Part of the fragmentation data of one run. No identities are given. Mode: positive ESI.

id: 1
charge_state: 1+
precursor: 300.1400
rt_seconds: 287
peak_list:
  223.1538: 42
  242.0567: 45
  253.9975: 94
  255.0415: 128
  268.2040: 63
  272.2124: 67
  282.2943: 342
  283.1947: 999

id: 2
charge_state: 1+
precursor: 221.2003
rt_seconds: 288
peak_list:
  109.1153: 57
  111.0630: 78
  112.9002: 47
  123.1662: 79
  125.0720: 66
  161.1080: 241
  163.1135: 234
  164.9346: 127
  175.1367: 296
  177.2041: 100
  179.1986: 126
  193.1793: 147
  203.1035: 999
  204.1586: 59

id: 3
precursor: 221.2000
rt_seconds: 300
peak_list:
  99.0729: 45
  109.0898: 54
  119.1081: 57
  120.9938: 48
  125.0212: 46
  133.1273: 85
  147.1491: 68
  161.0267: 252
  163.1272: 118
  165.1257: 105
  175.1298: 103
  179.1667: 222
  193.0719: 130
  203.1411: 999

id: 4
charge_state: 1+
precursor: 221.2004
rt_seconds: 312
peak_list:
  113.0553: 101
  121.1470: 77
  133.1170: 80
  151.1057: 79
  161.0760: 337
  163.1590: 270
  165.1190: 81
  175.1697: 129
  177.1969: 73
  179.1242: 223
  180.1461: 90
  193.1910: 251
  203.1259: 999
  204.1944: 59

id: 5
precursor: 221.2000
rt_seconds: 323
peak_list:
  109.1166: 58
  113.1032: 53
  123.0518: 158
  125.0804: 167
  133.1243: 57
  161.1381: 182
  163.1035: 277
  175.1447: 200
  177.1581: 88
  177.9170: 90
  179.2286: 188
  180.0327: 58
  203.1123: 999
  204.0472: 42

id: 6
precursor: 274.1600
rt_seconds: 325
peak_list:
  98.9747: 392
  101.0597: 81
  111.0438: 70
  111.0801: 146
  113.0591: 235
  169.1223: 118
  183.1376: 63
  193.1216: 473
  196.1111: 87
  211.1324: 449
  221.1167: 397
  239.1272: 999
  257.1041: 55
  257.1378: 278

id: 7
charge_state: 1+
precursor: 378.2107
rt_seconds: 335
peak_list:
  97.1265: 311
  99.0521: 212
  101.0559: 245
  111.0429: 152
  112.9787: 214
  115.0901: 379
  123.0610: 217
  157.1683: 192
  248.2198: 153
  275.2008: 157
  337.3311: 181
  343.2979: 190
  360.3160: 999
  361.1896: 562

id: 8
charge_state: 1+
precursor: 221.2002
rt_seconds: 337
peak_list:
  82.0485: 44
  125.0337: 54
  133.0874: 78
  149.1175: 72
  159.1347: 70
  161.1441: 166
  163.0635: 249
  175.1440: 294
  177.1804: 55
  179.1554: 119
  193.1732: 95
  203.1589: 999
  204.2313: 50

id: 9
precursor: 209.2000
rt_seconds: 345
peak_list:
  123.0946: 42
  139.1117: 48
  149.0825: 226
  151.1422: 132
  152.1497: 50
  153.0675: 51
  163.1081: 125
  165.1459: 88
  167.0521: 335
  173.2138: 65
  177.0804: 66
  181.2055: 46
  191.0675: 999
  192.0948: 42

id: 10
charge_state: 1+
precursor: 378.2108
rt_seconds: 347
peak_list:
  97.0793: 213
  99.0314: 351
  101.0959: 252
  111.0192: 200
  113.0430: 305
  114.9746: 332
  123.0483: 183
  157.0940: 233
  248.1647: 221
  318.2357: 225
  320.0365: 233
  343.1838: 273
  360.2455: 999
  361.1971: 893

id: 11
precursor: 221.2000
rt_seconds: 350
peak_list:
  110.9852: 54
  123.0555: 50
  125.1056: 74
  133.0681: 54
  147.0460: 63
  149.1594: 51
  161.0765: 199
  163.1202: 214
  165.0321: 129
  175.1749: 215
  179.0848: 185
  189.1416: 61
  193.1649: 53
  203.0941: 999

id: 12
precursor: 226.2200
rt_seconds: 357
peak_list:
  122.0891: 101
  123.0047: 211
  141.0545: 275
  148.0662: 92
  150.1067: 127
  151.9805: 55
  166.0643: 688
  167.1476: 999
  168.1454: 105
  169.0095: 50
  190.1530: 116
  198.2270: 114
  208.0471: 804
  209.0969: 417

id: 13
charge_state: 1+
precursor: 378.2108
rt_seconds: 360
peak_list:
  97.0885: 303
  99.0142: 379
  101.0288: 255
  110.9244: 152
  112.9833: 275
  115.0362: 172
  123.0311: 283
  125.0881: 165
  141.0454: 155
  157.0376: 267
  248.0924: 199
  343.1300: 166
  360.2289: 999
  361.1204: 665

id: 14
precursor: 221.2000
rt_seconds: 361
peak_list:
  123.1245: 92
  133.1157: 59
  161.1493: 183
  163.1059: 158
  165.1791: 136
  175.1455: 192
  179.2237: 120
  185.1059: 53
  193.1195: 194
  203.1512: 999
  204.1661: 49

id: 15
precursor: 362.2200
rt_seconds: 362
peak_list:
  97.0166: 117
  99.0425: 134
  101.0647: 62
  113.1066: 103
  115.0711: 85
  123.1492: 81
  157.0929: 143
  260.2135: 69
  299.1789: 77
  302.2202: 85
  326.0271: 79
  327.1416: 147
  344.3191: 320
  345.2141: 999

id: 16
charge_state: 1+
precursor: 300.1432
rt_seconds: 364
peak_list:
  212.2283: 43
  223.2058: 40
  241.2402: 139
  254.1744: 53
  255.2789: 100
  265.2325: 140
  282.1450: 366
  283.1656: 999

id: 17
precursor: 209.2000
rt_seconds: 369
peak_list:
  109.1482: 53
  135.0120: 74
  139.0670: 74
  149.0627: 195
  151.0676: 143
  153.0503: 51
  163.1014: 148
  167.0028: 457
  173.0027: 88
  177.1262: 71
  181.0869: 49
  182.1641: 61
  191.0367: 999
  192.0834: 59

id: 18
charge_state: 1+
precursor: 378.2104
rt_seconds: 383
peak_list:
  95.0489: 389
  97.0643: 999
  99.0433: 756
  101.0594: 468
  111.0805: 289
  113.0592: 584
  115.0749: 511
  123.0806: 927
  141.0907: 627
  164.1094: 339
  167.9827: 285
  308.8926: 280
  360.1837: 274
  360.2842: 510

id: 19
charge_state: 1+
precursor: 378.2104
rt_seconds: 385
peak_list:
  97.0351: 340
  99.0482: 418
  111.0479: 215
  113.0221: 275
  115.0546: 260
  122.9459: 222
  155.0357: 221
  157.0622: 181
  318.0762: 298
  320.2574: 226
  337.0004: 285
  343.1623: 174
  360.3177: 999
  361.1568: 644

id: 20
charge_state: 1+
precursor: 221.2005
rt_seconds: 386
peak_list:
  99.0517: 52
  109.1261: 59
  111.0463: 54
  125.0152: 71
  136.0801: 94
  147.1457: 66
  161.0756: 270
  163.1749: 193
  165.1344: 86
  175.1342: 213
  177.1178: 98
  179.1651: 140
  203.2336: 999
  204.1813: 51

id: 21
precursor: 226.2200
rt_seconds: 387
peak_list:
  100.0340: 439
  122.0873: 108
  123.0883: 111
  136.0515: 93
  141.0804: 262
  150.1702: 168
  152.1516: 114
  155.2020: 115
  166.0406: 465
  167.0852: 999
  180.0099: 61
  194.1232: 71
  208.2043: 835
  209.1837: 79

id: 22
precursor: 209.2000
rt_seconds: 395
peak_list:
  100.1370: 62
  113.0800: 63
  121.0974: 59
  135.1155: 97
  139.0581: 61
  149.0582: 301
  151.0381: 205
  152.1295: 57
  153.1742: 69
  163.0255: 146
  167.0078: 293
  181.0523: 66
  182.1285: 171
  191.0774: 999

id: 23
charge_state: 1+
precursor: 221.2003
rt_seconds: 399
peak_list:
  113.1202: 52
  123.0759: 57
  136.0809: 40
  137.0132: 52
  161.1082: 122
  163.1023: 197
  165.0972: 103
  175.0750: 94
  179.1158: 77
  193.0808: 45
  203.0930: 999

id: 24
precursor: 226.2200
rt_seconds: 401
peak_list:
  86.0694: 598
  141.1267: 305
  142.1644: 72
  151.0762: 67
  166.0326: 874
  167.1897: 999
  168.1569: 81
  169.1216: 107
  184.0733: 129
  192.1177: 79
  194.0305: 117
  198.0112: 92
  208.2069: 912
  209.1324: 143

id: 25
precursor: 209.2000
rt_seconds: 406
peak_list:
  113.0522: 57
  121.0220: 50
  134.9955: 42
  139.1039: 102
  149.0396: 223
  151.0279: 155
  152.1995: 74
  153.1204: 75
  163.1143: 64
  167.0764: 391
  182.2248: 243
  191.1080: 999
  192.2099: 57

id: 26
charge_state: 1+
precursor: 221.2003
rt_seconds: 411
peak_list:
  109.0706: 76
  111.0780: 77
  121.0001: 60
  125.1059: 64
  132.9900: 94
  137.1667: 63
  160.9299: 301
  163.0463: 330
  164.9514: 44
  175.1159: 205
  177.0816: 55
  179.0826: 117
  193.1102: 109
  203.1514: 999

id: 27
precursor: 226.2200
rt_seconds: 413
peak_list:
  86.1014: 421
  100.0517: 365
  122.1204: 91
  123.0682: 94
  127.0542: 81
  136.1511: 71
  141.0942: 307
  150.1686: 94
  166.1178: 353
  167.0885: 999
  184.0825: 90
  190.1316: 93
  208.1595: 446
  209.0442: 100

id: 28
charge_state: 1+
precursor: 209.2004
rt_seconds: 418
peak_list:
  100.0128: 53
  113.0840: 93
  120.9983: 76
  135.0805: 65
  149.0710: 329
  151.0598: 115
  152.0902: 126
  153.0533: 79
  163.1040: 110
  166.9312: 360
  177.1476: 63
  181.0966: 71
  191.0633: 999
  192.1302: 116

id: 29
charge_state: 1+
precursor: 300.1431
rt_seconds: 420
peak_list:
  174.1763: 59
  186.1727: 42
  194.1528: 52
  200.2000: 45
  240.2302: 96
  253.2488: 42
  256.2379: 44
  282.1982: 386
  283.2741: 999

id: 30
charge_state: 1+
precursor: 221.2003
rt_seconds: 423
peak_list:
  109.0773: 49
  135.1498: 45
  161.2040: 138
  163.0280: 94
  165.1608: 89
  175.1997: 166
  179.1268: 149
  193.1792: 133
  203.0513: 999
  204.0294: 84

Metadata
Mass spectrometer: LTQ Velos ETD
Study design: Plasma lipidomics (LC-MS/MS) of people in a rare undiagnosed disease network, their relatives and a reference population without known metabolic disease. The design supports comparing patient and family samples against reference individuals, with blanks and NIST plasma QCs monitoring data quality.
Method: LC-MS/MS lipidomics positive mode
Run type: blank
Dataset: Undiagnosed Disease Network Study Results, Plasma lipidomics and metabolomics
